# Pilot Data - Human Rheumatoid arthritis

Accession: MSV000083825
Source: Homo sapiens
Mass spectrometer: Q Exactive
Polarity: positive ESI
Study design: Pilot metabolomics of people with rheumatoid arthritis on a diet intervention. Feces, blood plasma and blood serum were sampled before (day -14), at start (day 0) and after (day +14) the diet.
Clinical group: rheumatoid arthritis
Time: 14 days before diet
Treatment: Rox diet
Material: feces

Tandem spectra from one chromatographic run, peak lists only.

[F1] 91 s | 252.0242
high [>30%]	252.024
mid [5-30%]	86.097; 129.102; 180.098; 226.046; 226.930; 233.094
low [<5%]	67.090; 84.081

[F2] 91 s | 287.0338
high [>30%]	264.018; 282.028
mid [5-30%]	62.884; 86.097; 108.930; 220.029; 238.038; 256.050; 273.023

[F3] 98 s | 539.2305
high [>30%]	539.231
mid [5-30%]	140.068; 361.145; 421.167
low [<5%]	81.916; 167.949

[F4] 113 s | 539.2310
high [>30%]	539.231
mid [5-30%]	70.918; 80.965; 301.124; 342.926; 361.147; 421.167

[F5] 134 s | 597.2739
high [>30%]	597.274
mid [5-30%]	140.069; 183.063; 184.984; 234.286; 319.136; 403.157; 419.187; 479.210; 520.507

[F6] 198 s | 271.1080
high [>30%]	207.033; 225.102
mid [5-30%]	225.043; 271.106
low [<5%]	91.870; 127.039; 146.060; 156.012; 161.097; 230.049

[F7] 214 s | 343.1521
high [>30%]	343.155
mid [5-30%]	94.016; 124.076; 147.044; 164.071; 238.039; 253.123; 279.076; 279.136; 325.152

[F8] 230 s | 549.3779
high [>30%]	300.184; 549.378
mid [5-30%]	57.041; 70.065; 97.111; 205.251; 217.064; 299.175

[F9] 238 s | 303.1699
high [>30%]	180.102; 243.149; 303.172
mid [5-30%]	112.076; 123.044; 124.076; 166.086
low [<5%]	86.097; 138.091; 285.160

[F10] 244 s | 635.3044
high [>30%]	180.102; 301.155; 347.161
mid [5-30%]	134.097; 202.084; 315.167; 461.835; 510.137; 597.506; 628.853

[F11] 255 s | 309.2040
high [>30%]	133.065; 309.204
mid [5-30%]	66.912; 95.086; 104.128; 162.162; 233.097; 263.081; 291.195

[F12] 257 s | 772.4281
high [>30%]	180.102; 303.171; 357.182
mid [5-30%]	124.076; 345.180; 358.189; 482.266
low [<5%]	172.805; 304.881; 522.352

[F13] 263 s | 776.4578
high [>30%]	180.102
mid [5-30%]	359.196; 484.283
low [<5%]	126.091; 178.086; 192.102; 299.174; 305.187

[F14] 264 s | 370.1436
high [>30%]	240.055; 347.128
mid [5-30%]	132.012; 222.044; 224.060; 242.071; 258.064; 310.184; 329.117; 365.139

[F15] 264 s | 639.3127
high [>30%]	224.066; 335.134
mid [5-30%]	180.102; 212.066; 313.153; 315.168; 337.150; 347.134; 353.146; 639.311

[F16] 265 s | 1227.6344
high [>30%]	347.128; 349.144
mid [5-30%]	224.059; 329.117; 359.127; 365.139; 367.153; 454.199; 508.212; 633.298

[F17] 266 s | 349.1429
high [>30%]	224.060; 242.070; 349.144
mid [5-30%]	91.054; 206.050; 224.022; 242.033; 331.135
low [<5%]	180.103; 196.027

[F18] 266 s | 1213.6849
high [>30%]	202.084; 313.152; 315.168
mid [5-30%]	148.073; 203.087; 314.157; 325.153; 327.168; 617.330; 619.346

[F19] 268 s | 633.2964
high [>30%]	180.102; 347.128; 349.144
mid [5-30%]	224.061; 329.118; 359.130; 365.139; 367.155; 508.210; 633.296

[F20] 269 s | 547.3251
high [>30%]	180.102
mid [5-30%]	243.149; 255.149; 257.165
low [<5%]	202.083; 227.850; 299.177; 305.183; 439.297; 452.002

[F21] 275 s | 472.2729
high [>30%]	413.236; 431.248; 449.258; 467.269
mid [5-30%]	395.224
low [<5%]	100.881; 332.204

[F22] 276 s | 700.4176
high [>30%]	308.126; 310.141; 415.282
mid [5-30%]	80.022; 233.764; 236.135; 298.356; 326.133; 377.324; 413.266

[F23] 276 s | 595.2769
high [>30%]	180.102; 310.141
mid [5-30%]	303.171; 308.126
low [<5%]	124.075; 305.185; 309.129; 345.181; 470.267

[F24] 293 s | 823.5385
high [>30%]	413.237; 431.248; 449.258
mid [5-30%]	395.227; 467.269
low [<5%]	83.086; 357.281; 472.271; 627.395

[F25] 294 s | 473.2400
high [>30%]	80.948
mid [5-30%]	437.264; 473.242
low [<5%]	432.250; 450.261

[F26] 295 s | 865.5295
high [>30%]	80.948; 473.241; 473.324
mid [5-30%]	437.265
low [<5%]	82.945; 380.671; 458.196; 516.576; 688.227; 828.623

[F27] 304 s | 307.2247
high [>30%]	307.225
mid [5-30%]	81.070; 83.086; 121.101; 220.906; 228.146; 237.151; 243.923; 246.156; 276.164

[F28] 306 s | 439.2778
high [>30%]	439.275
mid [5-30%]	65.948; 95.086; 113.035; 128.032; 147.116; 163.187; 191.181; 352.248; 421.273

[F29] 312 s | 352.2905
high [>30%]	74.060; 352.290
mid [5-30%]	86.059; 311.187; 332.193

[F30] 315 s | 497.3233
high [>30%]	497.317
mid [5-30%]	97.900; 104.107; 169.111; 184.073; 184.143; 333.240; 343.929
